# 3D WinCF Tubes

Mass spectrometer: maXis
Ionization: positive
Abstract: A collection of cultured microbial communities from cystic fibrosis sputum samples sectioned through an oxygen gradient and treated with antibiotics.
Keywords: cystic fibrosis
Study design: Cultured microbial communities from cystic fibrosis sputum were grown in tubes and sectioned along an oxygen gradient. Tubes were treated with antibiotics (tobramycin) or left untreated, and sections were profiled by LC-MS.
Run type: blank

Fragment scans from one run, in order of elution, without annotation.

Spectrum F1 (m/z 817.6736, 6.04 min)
strong (>30%): 184.0724
medium (5-30%): 97.0933 125.0003 152.0953 186.0771 213.9023 277.2068 280.9094 384.9274 478.3143 512.9517 543.1796 558.8905 567.2488 628.5956 632.1191 677.8530 774.0404

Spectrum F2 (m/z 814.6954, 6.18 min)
strong (>30%): 184.0724
medium (5-30%): 136.0690 149.1312 185.0724 221.0844 298.1957 312.2285 325.9376 396.8233 444.9713 509.3427 527.0214 614.9793 632.5688 634.6904 637.8694 658.9053 753.0961

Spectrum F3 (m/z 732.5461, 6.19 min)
strong (>30%): 184.0728
medium (5-30%): 96.9151 117.0880 147.0628 175.1301 185.0802 242.9801 265.2808 291.2156 305.1076 313.2762 359.9906 382.9215 392.1763 589.9410 601.1322 639.2057 732.5556

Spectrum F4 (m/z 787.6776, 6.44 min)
strong (>30%): 184.0726
medium (5-30%): 117.0901 146.9857 175.1283 185.0737 265.2483 299.2779 315.1224 339.2964 341.3012 352.2906 377.1705 461.0609 536.7817 605.5444 667.0793 731.0412 784.5781

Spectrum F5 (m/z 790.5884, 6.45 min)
strong (>30%): 184.0722
medium (5-30%): 100.1213 117.0886 151.0185 175.1326 185.0761 233.1838 234.1808 245.2224 353.2785 359.9905 580.9518 601.8146 605.5491 606.5422 617.8072 652.5374 683.9841

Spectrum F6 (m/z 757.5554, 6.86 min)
strong (>30%): 184.0731
weak (<5%): 56.9704 98.0633 118.9059 155.8148 180.8216 402.1514 504.3307 555.7417 598.8729 606.5396 642.0737 651.0354 669.1553 670.6268 698.4841 755.0991 757.5612

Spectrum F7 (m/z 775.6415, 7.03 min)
strong (>30%): 184.0723
medium (5-30%): 100.0697 105.1111 125.0018 140.0609 185.0699 186.0766 282.2672 287.8417 433.2667 512.9949 516.9351 592.5272 595.5165 601.5322 606.5203 631.5716 708.2933

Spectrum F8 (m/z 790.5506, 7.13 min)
strong (>30%): 184.0720
medium (5-30%): 86.0930 121.1007 185.0745 186.0740 342.3087 551.8998 598.8716 603.5337 605.5561 606.5499 651.5209 711.4957 788.6024
weak (<5%): 124.9949 340.2925 482.8453 490.8983

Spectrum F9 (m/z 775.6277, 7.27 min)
strong (>30%): 184.0731
medium (5-30%): 83.0809 110.1029 111.1085 124.9976 185.0759 242.1530 243.2524 278.9500 327.2268 359.3228 361.2811 386.0899 575.5539 609.8575 622.5240 634.5744 775.6326

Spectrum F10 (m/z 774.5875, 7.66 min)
strong (>30%): 184.0723
medium (5-30%): 84.0805 87.0409 185.0742 214.1231 279.2856 387.2981 604.5507 629.5570 631.4691 631.5790 754.6099 760.5922 771.5696 772.5519 772.6107 772.8568 774.5778

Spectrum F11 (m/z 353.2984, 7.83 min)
strong (>30%): 124.9989 184.0744 264.2675 265.2705
medium (5-30%): 95.0242 105.0010 111.0857 171.1159 176.0685 180.9152 185.0751 189.0391 247.2125 256.2657 262.2488 293.1303 297.1395 313.2833

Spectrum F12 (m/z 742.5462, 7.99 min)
strong (>30%): 184.0724 603.5357 605.5562
medium (5-30%): 97.0971 123.1106 166.0161 264.2650 265.2508 266.2464 281.0459 310.3101 601.5237 602.5215 604.5389 606.5365 684.4625 697.4781 740.5406

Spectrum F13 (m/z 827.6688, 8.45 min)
strong (>30%): 184.0728
medium (5-30%): 90.0864 204.0817 551.4918 824.6092 825.6506 827.6689
weak (<5%): 87.0372 117.0919 133.0298 172.1574 184.1030 185.0695 186.0747 478.8357 563.9910 648.6162 824.7510

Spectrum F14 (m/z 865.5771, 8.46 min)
strong (>30%): 184.0746 603.5311 604.5392 605.5524
medium (5-30%): 95.0841 109.0957 146.1649 147.0603 186.0851 207.9979 265.2482 317.2820 604.5334 606.5438 607.5583 621.4933 761.6243 782.5613

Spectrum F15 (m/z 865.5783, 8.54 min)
strong (>30%): 135.1151 146.9782 184.0752 603.5231 604.5399 605.5515 606.5526
medium (5-30%): 151.1086 186.0849 207.1728 263.2412 426.2971 587.4656 601.5179 615.5009 783.5665 803.5377 810.5231

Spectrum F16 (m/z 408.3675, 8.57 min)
strong (>30%): 184.0723 264.2687
medium (5-30%): 86.0977 87.0965 93.9881 125.0036 135.1174 174.1006 176.9952 181.0298 185.0764 186.0768 187.0077 194.1981 265.2705 267.0997 295.1992 335.2655

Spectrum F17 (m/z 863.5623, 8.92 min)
strong (>30%): 184.0732 603.5299 605.5502
medium (5-30%): 86.0902 95.0802 167.0909 207.9979 247.9660 283.0210 296.1462 507.3613 604.5406 606.5538 660.5845 674.6540 739.5630 806.5766 861.5358

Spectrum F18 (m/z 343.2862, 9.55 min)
strong (>30%): 124.9971 184.0723 264.2696
medium (5-30%): 86.0920 107.9071 118.8840 122.1048 127.0793 178.1476 184.1026 184.1215 185.0788 189.0689 218.1442 225.0835 245.0665 278.2500 341.3989

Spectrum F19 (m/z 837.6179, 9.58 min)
strong (>30%): 184.0717
medium (5-30%): 86.0930 96.0889 98.9807 117.0907 146.9793 182.1657 185.0765 186.0768 263.2437 537.5275 597.4723 652.6331 653.5452 656.5837 725.5705 780.5483 783.5864

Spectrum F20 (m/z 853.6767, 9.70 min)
strong (>30%): 184.0728 577.5103 782.5649 853.6791
medium (5-30%): 146.9904 185.0739 194.1152 221.1316 264.2713 306.9839 339.3329 342.2282 463.0647 667.4692 670.6113 717.4263 725.5555 797.5262

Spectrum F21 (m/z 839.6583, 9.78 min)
strong (>30%): 184.0722
medium (5-30%): 146.9798 177.1089 186.0768 190.8167 261.1040 493.4474 542.4977 557.5368 577.5137 723.4899 778.5920 779.6111 780.5646 836.6049 837.6201 837.6977 839.6594

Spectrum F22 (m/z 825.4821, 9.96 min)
strong (>30%): 184.0710 305.9806
medium (5-30%): 99.1153 137.1167 141.9822 185.0789 249.1005 306.0247 306.9854 630.6172 640.6132 642.5758 763.4833 766.5707 773.7300 794.6489 823.6616 825.4880

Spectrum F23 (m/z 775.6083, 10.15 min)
strong (>30%): 184.0732
medium (5-30%): 86.0940 146.9803 185.0728 575.5052 597.4817 631.5755 721.4935 773.6334
weak (<5%): 59.9017 122.9721 125.0997 184.1274 184.9267 418.8085 601.5474 633.5903 772.6041

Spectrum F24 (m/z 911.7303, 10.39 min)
strong (>30%): 909.7145 911.7251
medium (5-30%): 163.1169 283.0121 285.2134 305.9840 306.9748 419.1982 535.4191 578.5135 590.4832 606.5538 651.5269 655.4804 907.7025 908.4924 908.7075 909.5172

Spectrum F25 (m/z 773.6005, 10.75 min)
strong (>30%): 184.0715 771.6129
medium (5-30%): 91.9126 133.0837 146.9808 158.8490 275.2042 385.2702 490.3453 491.3613 508.3064 516.3262 551.5034 576.4988 628.5325 629.5341 631.5656 631.6536

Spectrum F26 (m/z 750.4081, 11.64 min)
strong (>30%): 184.0697 709.3777 711.3805
medium (5-30%): 137.1305 164.0035 233.1771 247.1087 265.2639 368.4343 606.5499 649.7206 710.3836 711.9249 712.3745 713.3795 747.5009 747.6143 747.6638

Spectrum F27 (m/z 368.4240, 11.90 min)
strong (>30%): 324.3293 368.4265
medium (5-30%): 105.0029 124.0987 162.0495 176.0789 191.1136 214.1173 223.0958 230.1404 233.0683 233.1381 239.8942 247.1217 264.1744 268.3067 325.3355 347.7888

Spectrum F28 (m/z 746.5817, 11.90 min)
strong (>30%): 184.0717 603.5300 604.5391 605.5475 709.3734
medium (5-30%): 101.0703 137.1284 138.1312 155.0117 164.0038 306.2787 340.9644 361.2172 502.4660 606.5518 634.7202 743.5776 744.5757

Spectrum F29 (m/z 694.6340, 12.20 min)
strong (>30%): 694.6290
medium (5-30%): 87.0430 95.1019 115.0704 131.0317 145.0859 198.8751 213.0663 235.0916 235.1373 369.1882 369.3486 382.3042 577.5304 579.5356 603.4070 633.0656 691.4671

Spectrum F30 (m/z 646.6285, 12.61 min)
strong (>30%): 646.6262
medium (5-30%): 89.0573 124.0920 149.1068 213.9166 241.0718 247.9755 262.2491 264.2639 265.2741 301.0169 316.2030 362.3060 367.1463 376.9233 409.9459 532.5436 627.5937

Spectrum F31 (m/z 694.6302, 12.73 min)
strong (>30%): 694.6234
medium (5-30%): 87.0425 109.1309 117.0896 144.1052 149.1382 155.1774 158.0182 184.0787 225.1554 535.8187 621.4083 631.5931 645.3758 676.4963 691.4677 691.6725 692.6058

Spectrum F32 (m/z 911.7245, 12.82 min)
strong (>30%): 909.7035 911.7286
medium (5-30%): 55.9840 117.0892 283.0066 333.2001 359.0388 505.2568 572.4750 576.5059 614.0497 666.4958 747.6361 778.5278 782.5610 783.5605 908.7036 909.5740
